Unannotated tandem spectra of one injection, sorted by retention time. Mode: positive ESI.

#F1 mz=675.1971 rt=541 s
strong (>30%): 675.195
medium (5-30%): 357.066 355.068 356.067 299.058 301.057 300.061 358.066
weak (<5%): 287.005 285.007 361.025 239.092 225.049 286.006 167.052 223.062 241.091 373.078 360.027 359.031 375.080 359.063

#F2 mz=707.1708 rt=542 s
strong (>30%): 707.173 705.207
medium (5-30%): 299.061 359.027
weak (<5%): 357.063 356.071 355.065 705.009 705.517 374.083 703.420 432.089 226.949 227.029 361.040 300.056 358.968 223.070 704.267 286.024 342.040 255.137

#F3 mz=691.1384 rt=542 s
strong (>30%): 691.137 689.177
medium (5-30%): 357.062
weak (<5%): 301.062 299.060 356.059 355.067 300.063 184.068 223.064 225.042 285.009 358.066 688.979 359.027 303.018 300.029 689.510 167.054 371.099 286.009 305.015

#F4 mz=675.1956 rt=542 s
strong (>30%): 675.194
medium (5-30%): 357.066 355.066 356.067 301.057 299.060 358.067
weak (<5%): 285.008 287.004 361.027 300.060 239.091 167.052 223.060 286.007 359.030 225.042 373.092 241.090 240.094 360.032 303.019

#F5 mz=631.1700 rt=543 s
strong (>30%): 631.168
medium (5-30%): 301.058
weak (<5%): 299.058 357.061 223.061 225.043 355.063 356.066 285.003 358.076 361.017 629.159 359.028 373.087 227.036 287.001 226.044 300.062 224.053 286.011 360.025 629.477

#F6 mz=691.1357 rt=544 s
strong (>30%): 691.136
weak (<5%): 357.066 299.062 223.060 301.057 356.068 225.044 355.068 300.060 689.177 224.062 285.008 227.039 361.026 226.042 287.006 358.066 431.083 373.093 302.058 359.029 286.010

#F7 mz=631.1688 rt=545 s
strong (>30%): 631.171
medium (5-30%): 299.058 357.067 301.059 355.067
weak (<5%): 356.072 223.059 359.027 225.057 285.002 300.062 225.043 286.009 227.029 371.105 361.023 629.166 224.055 302.065 360.028 373.096 286.997

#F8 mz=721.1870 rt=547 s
strong (>30%): 721.185
medium (5-30%): 719.223 237.076 357.066
weak (<5%): 361.023 356.072 355.064 301.058 359.027 238.077 360.028 300.062 299.058 239.075 285.007 223.060 358.064 431.088 287.008 167.055 225.047 240.079

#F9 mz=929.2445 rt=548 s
strong (>30%): 929.245
weak (<5%): 355.069 223.059 299.058 356.068 359.023 225.045 927.277 360.030 239.095 357.059 419.001 371.094 927.204 429.085 419.992 167.053 489.054 415.038

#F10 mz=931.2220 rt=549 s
strong (>30%): 931.217 929.244
weak (<5%): 355.070 929.042 299.064 928.260 239.087 359.028 167.060 927.259 929.397 418.992 929.702 489.054 168.054 356.069 668.955 300.065

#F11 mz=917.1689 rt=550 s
strong (>30%): 917.169 915.187
medium (5-30%): 915.058 914.237 915.391 167.051
weak (<5%): 232.908 914.370 359.016 783.164 299.065 913.265 913.179 914.915 824.193 221.080 817.021 168.051 478.944 169.050 220.164 344.975

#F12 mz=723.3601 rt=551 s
strong (>30%): 723.358 721.185
weak (<5%): 721.069 167.050 239.096 720.222 299.059 534.973 355.066 359.025 418.993 344.981 357.062 225.040 415.039 300.059 285.006 478.959 223.059 721.531 720.951 237.080

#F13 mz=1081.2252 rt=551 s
strong (>30%): 1081.224
medium (5-30%): 1079.246
weak (<5%): 415.039 355.071 418.993 356.070 1079.115 299.062 167.053 489.046 239.092 225.048 358.995 417.032 1078.281 491.054 357.052 416.031 226.949 359.029 371.104 300.058

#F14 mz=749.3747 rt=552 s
strong (>30%): 749.373
weak (<5%): 467.111 302.056 357.055

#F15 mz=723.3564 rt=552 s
strong (>30%): 723.358
medium (5-30%): 721.188
weak (<5%): 720.228 721.037 299.058 355.062 167.053 239.093 418.996 721.323 303.033 225.042 357.063 720.959 239.075 337.066 534.961 356.071 285.008 359.029

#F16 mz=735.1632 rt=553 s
strong (>30%): 735.161
weak (<5%): 693.124 167.054 299.057 733.204 417.030 301.055 355.072 300.062 694.110 695.118 675.104 223.062 356.067 359.034 357.047 225.051 239.091 420.961 418.995 416.028 676.107

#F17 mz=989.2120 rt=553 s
strong (>30%): 989.214
medium (5-30%): 855.201 856.198
weak (<5%): 857.184 857.211 987.229 987.171 986.230 239.090 858.207 167.048 418.983 359.039 985.258 490.050 467.101 223.064 491.056 355.084 168.054 371.096 224.067

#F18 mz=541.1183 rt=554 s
strong (>30%): 541.118
weak (<5%): 301.057

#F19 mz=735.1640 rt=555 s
strong (>30%): 735.162
medium (5-30%): 733.236
weak (<5%): 301.057 299.049 357.080 356.059 184.073 167.050 223.063 241.089 224.065 480.947 416.033 358.064 420.988 239.094 346.979 695.118 694.125 733.092 302.058 550.016

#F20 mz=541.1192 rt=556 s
strong (>30%): 541.119
weak (<5%): 301.058 299.059 300.060

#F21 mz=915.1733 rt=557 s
strong (>30%): 915.174
medium (5-30%): 856.206 855.208 857.209
weak (<5%): 858.200 355.069 913.209 356.068 359.025 299.060 167.053 357.065 859.189 415.036 475.003 239.092 491.049 416.031 301.058 489.054 361.022 360.032

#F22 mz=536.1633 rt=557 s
strong (>30%): 299.059 167.052 237.076
medium (5-30%): 225.038 300.060 239.090 344.976 301.053 359.027 149.042 223.061 281.051 415.036 168.052 238.076 345.972 264.267 226.042 227.020 241.089
weak (<5%): 240.093 224.065

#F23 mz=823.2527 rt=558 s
strong (>30%): 823.251
medium (5-30%): 167.052
weak (<5%): 300.062 301.059 169.050 357.062 299.056 225.045 239.092 240.097 241.093 355.070 285.013 223.064 421.001 287.008 358.051 359.044 417.016 286.005 168.051 821.375

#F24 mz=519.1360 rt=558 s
strong (>30%): 299.059 167.052
medium (5-30%): 344.973 300.059 225.040 239.094 301.057 281.051 283.031 223.057 149.042 359.034 345.977 346.972 168.057
weak (<5%): 147.064 169.047 284.032 301.017 227.017 341.012 264.266

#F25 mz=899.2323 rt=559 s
strong (>30%): 899.233
medium (5-30%): 355.068 299.058
weak (<5%): 300.064 357.063 356.062 226.949 897.270 897.225 223.059 167.053 361.028 371.091 285.009 225.041 286.012 239.096 445.124 358.062 301.059 429.089 373.083

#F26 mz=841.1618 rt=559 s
strong (>30%): 841.158 839.194
weak (<5%): 184.069 226.951 299.063 167.054 355.069 838.215 420.979 169.055 357.073 223.062 837.233 782.197 241.088 418.997 356.070 223.050 491.055 839.606 709.163 301.057

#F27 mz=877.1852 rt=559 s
strong (>30%): 541.118 542.118 467.098 359.056 433.074
medium (5-30%): 543.115 468.097 615.136 469.100 434.073 616.138 167.052 285.034 299.062 617.140 136.996 435.076 360.042 239.094 873.205 544.115 355.065

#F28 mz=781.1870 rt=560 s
strong (>30%): 781.182 779.222
medium (5-30%): 299.061 355.060
weak (<5%): 356.074 301.048 357.069 359.026 360.025 778.241 361.021 225.036 358.064 300.068 779.057 287.007 357.022 164.925 415.029 239.093 313.083 167.060

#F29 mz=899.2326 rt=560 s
strong (>30%): 899.232
medium (5-30%): 226.949 355.067
weak (<5%): 299.059 356.067 357.066 897.238 300.057 301.059 359.028 167.051 361.022 225.048 375.070 158.963 360.024 373.089 430.085 286.008 371.096 287.010 431.082

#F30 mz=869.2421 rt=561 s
strong (>30%): 869.233
medium (5-30%): 867.283 867.223 167.056
weak (<5%): 299.057 239.096 355.082 867.101 356.070 359.026 418.980 237.076 420.924 357.052 431.061 447.117 788.683 240.097 357.023 238.080 560.517 329.145

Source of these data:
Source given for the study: animalia
Mass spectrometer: maXis
Preparation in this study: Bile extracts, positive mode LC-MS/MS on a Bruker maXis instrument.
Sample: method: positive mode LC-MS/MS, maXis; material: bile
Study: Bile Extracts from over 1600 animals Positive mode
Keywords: Bile Acids, Animals, Bile Salts
Repository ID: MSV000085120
